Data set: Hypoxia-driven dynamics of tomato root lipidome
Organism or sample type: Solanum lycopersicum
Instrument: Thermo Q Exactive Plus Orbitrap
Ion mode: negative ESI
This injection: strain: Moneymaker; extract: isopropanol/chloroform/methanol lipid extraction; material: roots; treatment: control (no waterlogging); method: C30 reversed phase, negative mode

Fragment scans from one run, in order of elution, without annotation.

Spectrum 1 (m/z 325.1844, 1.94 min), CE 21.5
BEGIN PEAKS
325.1844;100
183.0134;1
END PEAKS

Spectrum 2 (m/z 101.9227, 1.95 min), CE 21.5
BEGIN PEAKS
101.9227;39
99.9244;100
END PEAKS

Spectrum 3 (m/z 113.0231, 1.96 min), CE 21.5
BEGIN PEAKS
68.9943;100
END PEAKS

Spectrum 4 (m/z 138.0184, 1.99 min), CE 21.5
BEGIN PEAKS
138.0184;100
108.0202;8
97.2663;5
79.5720;4
78.7684;4
69.4544;62
END PEAKS

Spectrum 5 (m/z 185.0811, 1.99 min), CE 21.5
BEGIN PEAKS
185.0811;100
156.8938;70
153.9386;11
147.8790;10
141.0910;94
140.8984;35
139.8880;12
125.0963;16
123.0804;20
99.9238;10
91.8897;11
71.0678;11
71.0646;22
71.0607;42
END PEAKS

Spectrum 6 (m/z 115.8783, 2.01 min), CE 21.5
BEGIN PEAKS
99.9244;100
END PEAKS

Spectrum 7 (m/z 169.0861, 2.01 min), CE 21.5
BEGIN PEAKS
169.0858;31
163.0657;5
125.0959;100
125.0595;8
109.9463;4
71.0487;5
END PEAKS

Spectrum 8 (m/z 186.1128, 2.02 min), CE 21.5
BEGIN PEAKS
186.1126;100
170.8381;4
158.8921;18
142.8969;8
141.9037;5
125.0959;75
99.9241;8
57.9375;4
END PEAKS

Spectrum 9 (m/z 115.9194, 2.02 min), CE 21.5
BEGIN PEAKS
115.9194;100
99.9244;10
END PEAKS

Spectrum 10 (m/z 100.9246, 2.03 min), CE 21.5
BEGIN PEAKS
100.9664;1
100.9321;100
100.9246;30
100.9021;1
99.9244;30
END PEAKS

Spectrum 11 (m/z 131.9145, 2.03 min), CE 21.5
BEGIN PEAKS
115.9193;100
100.9321;6
99.9244;9
END PEAKS

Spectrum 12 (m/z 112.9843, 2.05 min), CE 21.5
BEGIN PEAKS
112.9842;10
68.9942;100
END PEAKS

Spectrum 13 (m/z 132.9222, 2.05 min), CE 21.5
BEGIN PEAKS
132.9223;19
115.9194;100
100.9322;10
END PEAKS

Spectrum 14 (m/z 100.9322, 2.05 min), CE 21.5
BEGIN PEAKS
100.9321;100
83.9292;1
END PEAKS

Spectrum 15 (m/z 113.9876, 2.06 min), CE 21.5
BEGIN PEAKS
113.9877;13
97.9298;87
69.9976;78
68.9942;100
END PEAKS

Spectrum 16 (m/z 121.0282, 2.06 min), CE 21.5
BEGIN PEAKS
121.0282;100
100.9244;4
94.0286;3
88.0591;2
77.9833;2
71.0344;2
69.8888;14
69.8846;3
END PEAKS

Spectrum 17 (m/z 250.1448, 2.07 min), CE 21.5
BEGIN PEAKS
250.1448;100
204.9793;4
103.9183;4
71.0446;10
END PEAKS

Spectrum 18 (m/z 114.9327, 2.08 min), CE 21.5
BEGIN PEAKS
114.9328;100
99.9244;90
97.9299;10
70.0597;10
68.9942;6
END PEAKS

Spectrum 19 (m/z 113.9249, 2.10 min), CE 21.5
BEGIN PEAKS
113.9249;100
97.9299;12
69.9976;14
68.9943;15
END PEAKS

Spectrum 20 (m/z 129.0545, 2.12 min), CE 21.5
BEGIN PEAKS
129.0543;31
99.9244;100
96.1038;14
85.0280;31
84.9837;37
56.0447;14
END PEAKS

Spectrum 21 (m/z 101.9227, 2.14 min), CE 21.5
BEGIN PEAKS
101.9227;33
99.9244;100
END PEAKS

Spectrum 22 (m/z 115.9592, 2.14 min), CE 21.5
BEGIN PEAKS
115.9571;6
99.9243;100
END PEAKS

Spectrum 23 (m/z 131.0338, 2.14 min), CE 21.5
BEGIN PEAKS
131.0336;12
113.9249;100
99.9244;50
98.9376;8
87.0436;16
85.0644;6
END PEAKS

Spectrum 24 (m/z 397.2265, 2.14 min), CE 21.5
BEGIN PEAKS
397.2265;100
218.4181;2
139.1244;2
69.4628;7
69.4585;23
67.8547;2
65.8831;2
64.8016;2
END PEAKS

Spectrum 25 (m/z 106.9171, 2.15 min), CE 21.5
BEGIN PEAKS
106.9173;100
89.9242;48
71.0674;25
71.0642;38
71.0604;73
65.9969;18
END PEAKS

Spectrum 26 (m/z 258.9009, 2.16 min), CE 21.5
BEGIN PEAKS
200.8583;100
99.9242;5
END PEAKS

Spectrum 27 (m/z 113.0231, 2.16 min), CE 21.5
BEGIN PEAKS
68.9943;100
END PEAKS

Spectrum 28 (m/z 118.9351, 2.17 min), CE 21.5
BEGIN PEAKS
101.9226;45
100.9244;100
99.9241;34
END PEAKS

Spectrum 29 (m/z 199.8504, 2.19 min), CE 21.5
BEGIN PEAKS
199.8503;100
99.9242;3
END PEAKS

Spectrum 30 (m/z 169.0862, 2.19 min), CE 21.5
BEGIN PEAKS
169.0860;34
150.0291;5
134.8933;4
125.0959;100
125.0594;12
97.0645;8
71.9070;4
71.0486;6
END PEAKS

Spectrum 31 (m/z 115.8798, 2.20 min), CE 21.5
BEGIN PEAKS
115.8776;5
99.9243;100
70.3898;11
END PEAKS

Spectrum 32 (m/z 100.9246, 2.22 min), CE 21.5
BEGIN PEAKS
100.9631;1
100.9321;100
100.9246;32
100.8979;1
99.9244;31
END PEAKS

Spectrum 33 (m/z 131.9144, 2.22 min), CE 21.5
BEGIN PEAKS
115.9194;100
100.9322;6
99.9244;11
END PEAKS

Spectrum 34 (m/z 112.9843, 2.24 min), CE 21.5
BEGIN PEAKS
112.9843;10
68.9943;100
END PEAKS

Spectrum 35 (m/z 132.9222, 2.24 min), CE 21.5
BEGIN PEAKS
132.9222;18
116.9195;5
115.9194;100
100.9323;9
END PEAKS

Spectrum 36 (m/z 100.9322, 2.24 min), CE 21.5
BEGIN PEAKS
100.9631;1
100.9322;100
100.9246;27
100.8979;1
99.9244;27
END PEAKS

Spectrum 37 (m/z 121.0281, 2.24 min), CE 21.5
BEGIN PEAKS
121.0282;100
100.9244;4
94.8819;2
94.0282;2
85.8826;2
76.9712;2
END PEAKS

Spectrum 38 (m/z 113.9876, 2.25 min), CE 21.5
BEGIN PEAKS
113.9877;21
97.9299;90
90.9463;4
83.9649;4
69.9976;90
68.9942;100
65.9205;5
END PEAKS

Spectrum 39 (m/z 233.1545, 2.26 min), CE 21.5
BEGIN PEAKS
233.1544;100
188.9422;1
167.1351;1
83.0487;1
END PEAKS

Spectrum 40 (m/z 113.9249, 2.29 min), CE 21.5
BEGIN PEAKS
113.9249;100
97.9300;11
69.9976;11
68.9942;13
END PEAKS

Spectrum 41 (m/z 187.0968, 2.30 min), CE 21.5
BEGIN PEAKS
187.0969;100
159.8927;7
158.8927;7
143.8981;5
142.8973;7
125.0959;44
116.9273;7
115.9191;5
113.9246;5
99.9245;5
77.0672;2
END PEAKS

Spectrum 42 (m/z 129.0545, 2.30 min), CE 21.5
BEGIN PEAKS
129.0551;10
105.1191;7
99.9243;64
85.0280;15
84.9838;32
84.9371;10
69.0362;85
69.0320;100
56.0608;8
52.9870;8
END PEAKS

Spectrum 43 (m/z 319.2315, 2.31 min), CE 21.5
BEGIN PEAKS
319.2310;100
316.2506;3
309.0215;3
275.7853;7
268.1165;3
71.0665;5
71.0632;7
71.0582;8
62.0595;2
52.9831;3
END PEAKS

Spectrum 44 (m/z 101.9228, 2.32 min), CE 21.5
BEGIN PEAKS
101.9227;37
99.9244;100
END PEAKS

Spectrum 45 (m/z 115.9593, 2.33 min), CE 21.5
BEGIN PEAKS
115.9569;5
99.9244;100
END PEAKS

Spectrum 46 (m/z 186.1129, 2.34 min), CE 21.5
BEGIN PEAKS
186.1125;100
158.8928;13
139.8884;5
128.0621;5
127.8882;7
125.0958;76
124.8846;5
115.9192;8
99.9245;11
71.0650;12
71.0616;19
71.0567;8
END PEAKS

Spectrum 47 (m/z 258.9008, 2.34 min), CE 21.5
BEGIN PEAKS
200.8582;100
99.9243;4
END PEAKS

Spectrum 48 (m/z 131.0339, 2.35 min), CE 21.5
BEGIN PEAKS
131.0338;11
113.9249;100
99.9243;49
87.0437;15
85.0644;6
END PEAKS

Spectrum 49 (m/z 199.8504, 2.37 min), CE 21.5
BEGIN PEAKS
199.8503;100
99.9242;4
END PEAKS

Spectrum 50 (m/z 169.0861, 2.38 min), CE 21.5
BEGIN PEAKS
169.0861;38
134.8936;5
125.0959;100
125.0597;10
97.0642;6
71.0485;6
END PEAKS

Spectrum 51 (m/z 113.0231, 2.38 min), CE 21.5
BEGIN PEAKS
68.9943;100
END PEAKS

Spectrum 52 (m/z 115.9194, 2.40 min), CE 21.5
BEGIN PEAKS
115.9194;100
99.9243;11
END PEAKS

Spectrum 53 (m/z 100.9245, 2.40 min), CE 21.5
BEGIN PEAKS
100.9637;1
100.9322;100
100.9246;31
100.8972;1
99.9244;31
END PEAKS

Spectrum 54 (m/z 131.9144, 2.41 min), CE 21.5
BEGIN PEAKS
115.9194;100
100.9322;6
99.9244;8
END PEAKS

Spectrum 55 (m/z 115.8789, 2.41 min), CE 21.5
BEGIN PEAKS
99.9243;100
END PEAKS

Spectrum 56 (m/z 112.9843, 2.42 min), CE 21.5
BEGIN PEAKS
112.9842;9
68.9942;100
END PEAKS

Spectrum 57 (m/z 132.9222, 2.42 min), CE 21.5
BEGIN PEAKS
132.9222;18
116.9195;5
115.9193;100
100.9322;8
END PEAKS

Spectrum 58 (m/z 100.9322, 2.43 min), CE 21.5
BEGIN PEAKS
100.9624;1
100.9321;100
100.9246;30
100.8986;1
99.9244;29
END PEAKS

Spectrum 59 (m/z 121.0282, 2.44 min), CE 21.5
BEGIN PEAKS
121.0282;100
94.0281;3
END PEAKS

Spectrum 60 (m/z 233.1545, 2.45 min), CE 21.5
BEGIN PEAKS
233.1543;100
188.9428;1
69.9352;3
69.9309;4
END PEAKS
